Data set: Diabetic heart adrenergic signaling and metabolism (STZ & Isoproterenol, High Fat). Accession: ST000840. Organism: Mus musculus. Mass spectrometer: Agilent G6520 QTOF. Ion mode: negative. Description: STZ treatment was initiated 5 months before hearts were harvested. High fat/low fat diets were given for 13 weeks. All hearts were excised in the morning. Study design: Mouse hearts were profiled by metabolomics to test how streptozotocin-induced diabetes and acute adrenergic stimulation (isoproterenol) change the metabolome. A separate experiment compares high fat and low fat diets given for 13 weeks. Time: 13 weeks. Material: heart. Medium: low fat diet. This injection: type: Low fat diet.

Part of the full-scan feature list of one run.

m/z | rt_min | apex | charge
626.516 | 1.61 | 1.6e4 | 1
247.036 | 1.67 | 4.5e3 | 1
345.083 | 1.67 | 4.2e3 | 1
575.317 | 1.82 | 6.9e3 | -
600.500 | 1.86 | 9.5e3 | 1
626.333 | 1.87 | 1.5e4 | 1
577.329 | 1.87 | 9.9e3 | -
313.093 | 1.87 | 6.3e3 | 1
554.328 | 1.89 | 2.0e4 | 1
556.312 | 1.89 | 1.7e4 | 1
530.291 | 1.89 | 1.3e4 | 1
628.320 | 1.89 | 1.3e4 | 1
578.324 | 1.89 | 1.2e4 | 1
409.228 | 1.91 | 8.8e3 | 1
552.307 | 1.91 | 5.9e3 | 1
582.341 | 1.91 | 5.9e3 | -
480.300 | 1.91 | 5.6e3 | -
481.228 | 1.91 | 5.3e3 | 1
602.304 | 1.92 | 1.4e4 | 1
435.244 | 1.92 | 5.2e3 | 1
433.232 | 1.92 | 4.5e3 | -
995.992 | 1.94 | 3.4e4 | 1
242.172 | 1.94 | 5.2e3 | -
532.290 | 1.94 | 4.4e3 | 1
656.547 | 1.94 | 4.4e3 | -
437.249 | 1.96 | 6.4e3 | 1
727.979 | 1.96 | 6.0e3 | 1
627.517 | 1.97 | 1.1e4 | -
417.287 | 1.97 | 4.9e3 | -
629.514 | 1.97 | 4.7e3 | -
59.013 | 1.99 | 2.8e4 | -
327.226 | 1.99 | 1.1e4 | 1
331.258 | 1.99 | 1.0e4 | 1
461.281 | 1.99 | 7.8e3 | -
305.241 | 1.99 | 7.4e3 | 1
415.297 | 2.01 | 4.1e4 | 1
283.256 | 2.01 | 2.4e4 | 1
590.540 | 2.01 | 2.4e4 | 1
303.227 | 2.01 | 1.4e4 | 1
309.217 | 2.01 | 1.3e4 | 1
309.270 | 2.01 | 1.2e4 | 1
389.263 | 2.01 | 1.1e4 | -
277.116 | 2.01 | 1.0e4 | -
311.232 | 2.01 | 5.0e3 | 1
227.196 | 2.01 | 5.0e3 | -
281.243 | 2.02 | 2.8e5 | 1
413.282 | 2.02 | 2.7e4 | 1
336.320 | 2.02 | 1.6e4 | -
329.243 | 2.02 | 1.6e4 | 1
253.212 | 2.02 | 1.2e4 | 1
285.217 | 2.02 | 1.0e4 | 1
121.038 | 2.04 | 1.9e4 | 1
445.179 | 2.04 | 1.1e4 | 1
463.295 | 2.04 | 4.7e3 | -
255.228 | 2.05 | 1.0e5 | 1
337.319 | 2.05 | 5.2e3 | -
473.212 | 2.05 | 4.5e3 | -
307.257 | 2.05 | 4.5e3 | -
279.227 | 2.07 | 1.8e5 | 1
405.149 | 2.09 | 1.1e4 | 1
618.570 | 2.09 | 7.1e3 | 1
646.600 | 2.09 | 4.6e3 | 1
461.348 | 2.09 | 4.5e3 | 1
223.024 | 2.10 | 1.5e4 | -
650.561 | 2.10 | 1.3e4 | -
165.038 | 2.10 | 1.1e4 | -
239.055 | 2.10 | 1.1e4 | 1
701.534 | 2.10 | 9.1e3 | -
297.042 | 2.10 | 7.9e3 | 1
641.559 | 2.10 | 6.7e3 | -
163.058 | 2.10 | 5.8e3 | -
652.523 | 2.10 | 5.5e3 | -
728.541 | 2.10 | 4.3e3 | -
790.524 | 2.14 | 2.6e5 | 1
793.558 | 2.14 | 1.1e4 | 1
600.500 | 2.14 | 5.7e3 | -
626.516 | 2.15 | 9.4e4 | -
628.508 | 2.15 | 4.6e4 | -
703.494 | 2.15 | 2.8e4 | -
391.253 | 2.15 | 2.7e4 | 1
872.576 | 2.15 | 2.6e4 | 1
705.500 | 2.15 | 1.4e4 | 1
393.257 | 2.15 | 1.0e4 | 1
846.566 | 2.15 | 7.5e3 | -
279.038 | 2.15 | 7.1e3 | -
821.610 | 2.15 | 5.5e3 | -
868.549 | 2.15 | 4.8e3 | -
822.599 | 2.15 | 4.3e3 | 1
365.240 | 2.15 | 4.2e3 | 1
629.478 | 2.17 | 3.0e4 | 1
680.532 | 2.19 | 1.1e4 | -
729.511 | 2.19 | 5.6e3 | 1
731.519 | 2.19 | 5.0e3 | 1
656.507 | 2.20 | 5.2e4 | 1
670.576 | 2.20 | 2.2e4 | 1
602.514 | 2.20 | 4.6e3 | -
653.479 | 2.22 | 2.4e5 | 1
709.929 | 2.25 | 5.1e3 | 1
684.583 | 2.27 | 2.7e4 | 1
955.954 | 2.30 | 5.2e5 | 1
679.504 | 2.30 | 4.5e4 | 1
682.568 | 2.30 | 4.0e4 | -
658.557 | 2.30 | 1.2e4 | 1
134.892 | 2.30 | 7.8e3 | -
116.926 | 2.30 | 4.7e3 | -
614.515 | 2.32 | 2.7e4 | 1
982.972 | 2.32 | 2.2e4 | 1
119.034 | 2.32 | 1.7e4 | 1
642.545 | 2.32 | 1.3e4 | 1
441.124 | 2.34 | 3.3e4 | 1
640.531 | 2.34 | 8.7e3 | 1
211.075 | 2.34 | 6.4e3 | 1
313.092 | 2.35 | 2.8e4 | 1
264.155 | 2.35 | 2.2e4 | 1
277.054 | 2.35 | 5.5e3 | -
367.235 | 2.35 | 5.1e3 | -
277.116 | 2.37 | 1.2e4 | -
533.292 | 2.37 | 9.6e3 | -
327.226 | 2.37 | 6.2e3 | 1
592.853 | 2.37 | 4.5e3 | 2
552.303 | 2.39 | 3.9e4 | 1
121.038 | 2.39 | 2.4e4 | -
528.295 | 2.39 | 1.5e4 | 1
598.306 | 2.39 | 1.1e4 | 1
1097.623 | 2.39 | 6.5e3 | 1
59.014 | 2.39 | 6.3e3 | -
303.227 | 2.39 | 5.0e3 | 1
253.212 | 2.39 | 4.8e3 | -
626.334 | 2.40 | 2.0e5 | 1
580.346 | 2.40 | 1.3e5 | 1
578.332 | 2.40 | 1.0e5 | 1
506.315 | 2.40 | 1.9e4 | 1
504.299 | 2.40 | 1.8e4 | 1
481.227 | 2.40 | 1.7e4 | 1
433.227 | 2.40 | 1.5e4 | 1
297.237 | 2.40 | 9.7e3 | 1
538.339 | 2.40 | 8.1e3 | 1
566.323 | 2.40 | 7.9e3 | -
457.226 | 2.40 | 7.2e3 | 1
483.241 | 2.40 | 6.1e3 | 1
513.216 | 2.40 | 5.5e3 | -
295.222 | 2.40 | 5.5e3 | 1
976.550 | 2.40 | 5.3e3 | 1
461.258 | 2.40 | 4.8e3 | 1
1075.652 | 2.40 | 4.3e3 | -
554.335 | 2.42 | 3.7e5 | 1
435.243 | 2.42 | 3.1e4 | 1
540.328 | 2.42 | 6.9e3 | 1
1049.639 | 2.42 | 5.6e3 | 1
505.301 | 2.42 | 5.4e3 | -
468.240 | 2.42 | 4.5e3 | -
582.364 | 2.44 | 2.4e5 | 1
556.316 | 2.44 | 1.2e5 | 1
480.300 | 2.44 | 6.4e4 | 1
409.228 | 2.44 | 5.5e4 | 1
508.330 | 2.44 | 3.8e4 | 1
494.315 | 2.44 | 1.2e4 | -
463.274 | 2.44 | 9.9e3 | -
904.549 | 2.44 | 7.7e3 | 1
1077.675 | 2.44 | 7.0e3 | 1
464.279 | 2.44 | 6.2e3 | 1
152.992 | 2.44 | 5.9e3 | -
930.565 | 2.44 | 5.3e3 | 1
530.292 | 2.45 | 1.1e5 | 1
584.350 | 2.45 | 6.4e4 | 1
437.258 | 2.45 | 3.8e4 | 1
134.044 | 2.45 | 1.1e4 | -
932.579 | 2.45 | 9.9e3 | 1
522.345 | 2.45 | 7.8e3 | 1
1053.641 | 2.45 | 7.8e3 | 1
590.302 | 2.45 | 5.2e3 | 1
1025.611 | 2.45 | 5.0e3 | 1
960.609 | 2.45 | 4.5e3 | 1
241.078 | 2.45 | 4.4e3 | -
180.015 | 2.45 | 4.3e3 | -
560.320 | 2.47 | 2.4e4 | 1
459.241 | 2.47 | 5.0e3 | -
111.017 | 2.50 | 1.5e4 | -
489.268 | 2.75 | 8.1e3 | 1
244.060 | 2.75 | 4.2e3 | -
279.033 | 2.78 | 4.6e4 | 1
243.057 | 2.80 | 3.1e4 | -
582.225 | 2.88 | 2.0e4 | 1
327.226 | 2.90 | 1.9e4 | 1
1071.521 | 2.90 | 5.3e3 | 1
524.268 | 2.92 | 5.7e5 | 1
1049.541 | 2.92 | 1.4e4 | 1
546.249 | 2.92 | 4.7e3 | 1
473.273 | 2.93 | 6.8e3 | 1
121.027 | 2.95 | 9.0e3 | 1
303.226 | 2.95 | 5.1e3 | 1
421.219 | 2.97 | 5.3e5 | 1
500.268 | 2.97 | 1.0e5 | 1
1025.541 | 2.97 | 5.3e3 | 1
462.289 | 3.00 | 2.8e4 | 1
476.269 | 3.03 | 4.1e4 | 1
478.284 | 3.05 | 9.6e4 | 1
436.274 | 3.05 | 4.8e4 | 1
368.969 | 3.05 | 3.1e4 | 1
412.958 | 3.05 | 4.6e3 | 1
